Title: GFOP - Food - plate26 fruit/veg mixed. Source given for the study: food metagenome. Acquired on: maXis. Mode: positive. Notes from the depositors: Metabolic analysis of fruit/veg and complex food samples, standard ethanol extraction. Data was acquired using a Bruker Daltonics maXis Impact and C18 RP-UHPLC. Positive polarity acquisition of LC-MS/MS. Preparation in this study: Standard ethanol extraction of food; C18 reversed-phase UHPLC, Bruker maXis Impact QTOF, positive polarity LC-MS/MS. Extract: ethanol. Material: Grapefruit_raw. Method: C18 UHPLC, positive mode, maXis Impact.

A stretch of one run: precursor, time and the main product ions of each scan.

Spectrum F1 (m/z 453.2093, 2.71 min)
strong (>30%): 453.208
weak (<5%): 203.047 291.153

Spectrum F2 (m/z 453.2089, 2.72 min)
strong (>30%): 453.209
weak (<5%): 177.124 291.158

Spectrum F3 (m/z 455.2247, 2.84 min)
strong (>30%): 453.208 455.226
medium (5-30%): 203.051
weak (<5%): 275.164

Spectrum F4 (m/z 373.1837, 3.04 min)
strong (>30%): 373.182
medium (5-30%): 145.101 187.147 203.143 215.139 247.113 265.127
weak (<5%): 135.077 159.115 173.096 185.131 266.128

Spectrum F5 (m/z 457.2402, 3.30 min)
strong (>30%): 455.224 457.240
medium (5-30%): 203.052 454.213
weak (<5%): 455.151

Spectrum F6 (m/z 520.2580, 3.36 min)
strong (>30%): 201.163
medium (5-30%): 105.071 131.083 145.030 145.047 145.099 147.118 159.118 160.041 161.129 163.059 173.131 177.049 177.072 178.053 202.167 217.157 219.170 233.135 322.182 323.170 340.194 341.194 358.202
weak (<5%): 146.104 163.146 199.146 234.136

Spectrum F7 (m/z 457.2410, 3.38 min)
strong (>30%): 457.239
medium (5-30%): 455.225
weak (<5%): 203.049 277.174 454.213

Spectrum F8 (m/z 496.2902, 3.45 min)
strong (>30%): 334.237 496.291
medium (5-30%): 127.036 193.048 332.221 335.238
weak (<5%): 85.029 97.029 99.044 103.039 109.027 128.042 145.050 151.031 194.051 314.210 333.229 336.242 494.279

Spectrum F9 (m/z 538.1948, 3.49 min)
strong (>30%): 133.100 160.042 178.052 254.121 272.131
medium (5-30%): 93.071 105.069 115.022 122.026 127.038 132.011 134.104 145.030 145.049 161.027 162.055 165.070 167.088 183.079 201.158 255.119 267.140 273.134 275.160 356.182 392.224 495.221 496.234

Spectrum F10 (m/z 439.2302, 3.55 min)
strong (>30%): 437.214
medium (5-30%): 439.229

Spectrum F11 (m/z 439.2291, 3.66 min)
strong (>30%): 437.214 439.229

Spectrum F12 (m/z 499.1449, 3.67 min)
strong (>30%): 333.135 351.148 453.179
medium (5-30%): 127.038 193.048 235.167 237.026 307.120 309.136 327.147 334.140 454.183 455.188 471.194
weak (<5%): 177.128 219.020 251.043 255.034 269.052 291.128 310.137 335.148 352.149 393.156 472.193

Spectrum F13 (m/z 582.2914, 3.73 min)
strong (>30%): 334.237 538.300 539.305 582.291
medium (5-30%): 335.241 496.295 540.306
weak (<5%): 127.038 316.230 347.092 437.213

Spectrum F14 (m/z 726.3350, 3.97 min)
strong (>30%): 273.075 682.345 726.333
medium (5-30%): 129.052 145.051 153.017 263.056 274.077 315.087 334.238 339.085 365.097 383.111 401.121 419.135 533.188 683.345
weak (<5%): 127.037 195.030 239.089 245.035 275.110 281.060 297.077 316.086 435.132 640.329 684.347

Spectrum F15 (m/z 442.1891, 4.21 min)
strong (>30%): 217.157
medium (5-30%): 111.081 133.101 147.080 147.115 159.116 174.038 175.147 189.162 199.147 218.161 249.129 275.145 292.173 439.227
weak (<5%): 119.084 121.100 128.033 134.026 137.096 161.094 177.126 206.010 215.145 251.145 338.177 424.179 440.233

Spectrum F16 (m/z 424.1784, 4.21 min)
strong (>30%): 217.158
medium (5-30%): 111.080 121.097 133.101 143.086 147.081 147.114 157.101 159.116 162.021 171.115 174.038 175.108 175.145 199.149 202.134 203.031 206.013 215.140 218.162 249.131 275.145 292.171
weak (<5%): 109.100 119.087 122.105 128.031 173.131

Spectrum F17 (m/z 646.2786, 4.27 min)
strong (>30%): 127.038 177.125 235.168
medium (5-30%): 99.043 103.039 109.028 145.048 159.028 178.130 187.061 213.037 217.157 231.048 236.172 237.183 253.179 273.061 291.069 375.089
weak (<5%): 85.028 128.042 147.029 175.113 232.052 339.073 357.079 393.106 609.259

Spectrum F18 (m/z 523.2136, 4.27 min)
strong (>30%): 203.177 273.076 479.229 523.216
medium (5-30%): 147.042 153.018 161.132 171.027 204.184 217.157 219.169 235.151 268.084 274.080 275.159 289.051 324.203 342.205 437.210 480.229 505.207 521.201

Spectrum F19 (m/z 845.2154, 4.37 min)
strong (>30%): 127.038 193.048 203.033
medium (5-30%): 109.028 145.049 187.059 204.036 253.070 271.080 289.092 293.044 311.054 473.109 491.118
weak (<5%): 128.042 194.052 272.083 329.064 415.125 437.089 492.120 617.151

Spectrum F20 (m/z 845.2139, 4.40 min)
strong (>30%): 127.038 193.049 203.033
medium (5-30%): 109.028 145.049 187.058 204.037 253.069 268.079 271.081 293.040 311.054 329.063 430.110 473.108 491.115
weak (<5%): 128.040 194.052 250.068 289.089 365.084 449.105 474.107 492.127 592.169

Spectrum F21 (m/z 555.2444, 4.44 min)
strong (>30%): 233.151 251.164
medium (5-30%): 97.026 103.039 107.086 109.029 127.038 145.047 151.075 153.128 177.127 187.149 205.156 217.048 235.059 252.167 553.265
weak (<5%): 135.116 217.161 223.057 231.136 235.166 249.149

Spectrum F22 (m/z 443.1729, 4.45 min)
strong (>30%): 217.157 441.245
medium (5-30%): 105.070 111.081 119.085 121.101 133.103 147.079 147.115 159.115 161.094 175.110 175.150 199.146 203.051 218.161 249.129 339.163
weak (<5%): 145.097 157.100 203.146 215.144 261.181 321.149 440.228

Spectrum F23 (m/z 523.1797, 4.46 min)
strong (>30%): 479.226 523.183
medium (5-30%): 127.039 201.049 201.159 216.069 217.085 219.172 267.081 271.038 289.049 329.084 379.133 419.201 435.168 437.213 438.231 461.179 462.182 463.159 480.230 481.236 505.196 521.197

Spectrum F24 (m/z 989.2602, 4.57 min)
strong (>30%): 507.221
medium (5-30%): 127.038 145.048 193.047 203.033 203.178 237.184 271.079 311.055 485.241 505.204 508.224 509.236
weak (<5%): 235.168 253.068 289.092 491.228

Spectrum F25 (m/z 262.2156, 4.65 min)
strong (>30%): 262.215
medium (5-30%): 131.047 135.105 154.120 178.122 179.129 193.147
weak (<5%): 107.087 122.096 140.111 159.116 166.122 180.134 219.160

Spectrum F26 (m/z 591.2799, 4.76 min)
strong (>30%): 177.054 217.156 265.159 589.331
medium (5-30%): 145.026 178.057 218.160 266.162 321.097
weak (<5%): 235.164 339.106

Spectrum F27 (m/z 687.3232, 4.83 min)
strong (>30%): 127.039 237.183
medium (5-30%): 103.038 109.028 145.049 163.058 187.059 235.169 238.186 271.081 433.134
weak (<5%): 97.028 128.040 146.055 219.174 227.091 253.074 272.085 289.086 397.108

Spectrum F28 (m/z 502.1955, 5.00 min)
strong (>30%): 419.205 461.214
medium (5-30%): 217.159 235.170 256.144 257.148 289.048 420.208 443.209 453.175 462.216
weak (<5%): 351.143

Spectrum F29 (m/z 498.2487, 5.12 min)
strong (>30%): 144.101
medium (5-30%): 145.104 297.229
weak (<5%): 298.231 329.217 498.250

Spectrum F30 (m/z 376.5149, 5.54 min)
strong (>30%): 203.033 204.036
medium (5-30%): 135.115 147.042 153.125 154.131 205.037
weak (<5%): 81.071 107.086 131.048 136.121 148.046 159.042 160.047 175.035 176.040

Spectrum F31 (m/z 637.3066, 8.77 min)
strong (>30%): 393.086 525.180 581.242 582.248 637.306
medium (5-30%): 147.116 337.023 394.090 469.117 526.185 583.250
weak (<5%): 239.045 338.026

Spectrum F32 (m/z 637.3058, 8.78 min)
strong (>30%): 337.023 393.086 525.180 581.244 582.246 637.304
medium (5-30%): 147.116 239.047 394.090 469.117 526.183 583.249
weak (<5%): 189.163 338.028

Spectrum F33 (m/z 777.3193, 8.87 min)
strong (>30%): 576.305 578.155 579.160 777.324
medium (5-30%): 221.150 222.158 240.003 377.138 378.138 395.179 423.177 424.180 575.301 577.309 580.166
weak (<5%): 184.069 225.016 376.123 396.155 608.295

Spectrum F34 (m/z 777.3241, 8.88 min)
strong (>30%): 377.135 578.152 579.158 777.325
medium (5-30%): 184.070 221.152 222.155 225.013 239.998 376.127 378.138 395.147 395.175 423.181 424.169 575.302 576.302 577.313 580.166
weak (<5%): 396.186

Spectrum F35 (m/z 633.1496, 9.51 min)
strong (>30%): 633.150
medium (5-30%): 225.057 285.007 355.065 356.071 357.069 373.095
weak (<5%): 168.053 223.061 224.064 227.037 283.048 284.044 284.810 286.010 287.006 299.064 300.061 301.058 302.055 358.069 359.028 360.027 361.018 362.025

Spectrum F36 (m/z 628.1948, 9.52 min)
strong (>30%): 223.061 285.009 299.061 355.069 356.070
medium (5-30%): 149.040 224.064 225.042 266.998 281.052 286.009 287.007 297.082 300.063 301.057 341.018 357.066 359.029 360.023 371.103 372.097 373.092 429.086
weak (<5%): 73.049 91.058 167.052 207.028 226.043

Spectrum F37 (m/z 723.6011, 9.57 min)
strong (>30%): 723.602

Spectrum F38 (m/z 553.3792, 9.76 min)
strong (>30%): 550.625 553.382
medium (5-30%): 551.634

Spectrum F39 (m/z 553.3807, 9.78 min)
strong (>30%): 550.632 553.382
medium (5-30%): 551.632

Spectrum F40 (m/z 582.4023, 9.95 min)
strong (>30%): 582.404

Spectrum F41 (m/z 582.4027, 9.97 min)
strong (>30%): 582.405
weak (<5%): 558.017

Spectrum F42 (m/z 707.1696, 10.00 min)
strong (>30%): 707.170
medium (5-30%): 223.063 357.069
weak (<5%): 225.050 285.010 299.060 301.058 355.067 356.067 359.030 361.024 373.097 429.088 704.620 705.624

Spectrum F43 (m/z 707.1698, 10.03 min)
strong (>30%): 707.168
medium (5-30%): 299.059 355.072 357.065 704.614
weak (<5%): 285.007 300.059 705.623

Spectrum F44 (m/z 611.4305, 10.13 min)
strong (>30%): 611.424
weak (<5%): 282.279 283.265 335.258

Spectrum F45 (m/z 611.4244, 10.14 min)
strong (>30%): 611.424
weak (<5%): 283.262

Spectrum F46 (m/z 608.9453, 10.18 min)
strong (>30%): 283.261

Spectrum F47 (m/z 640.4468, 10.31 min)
strong (>30%): 640.443
medium (5-30%): 283.260
weak (<5%): 311.300 638.612

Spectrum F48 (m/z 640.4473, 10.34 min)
strong (>30%): 640.446
weak (<5%): 283.260 311.297

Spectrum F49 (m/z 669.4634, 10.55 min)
strong (>30%): 669.466
weak (<5%): 284.812 311.294 386.342

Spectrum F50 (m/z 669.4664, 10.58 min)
strong (>30%): 669.467
weak (<5%): 283.266 284.809 311.295 386.340 387.350

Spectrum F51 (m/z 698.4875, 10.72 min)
strong (>30%): 698.487
medium (5-30%): 203.050 311.294
weak (<5%): 173.153 599.510
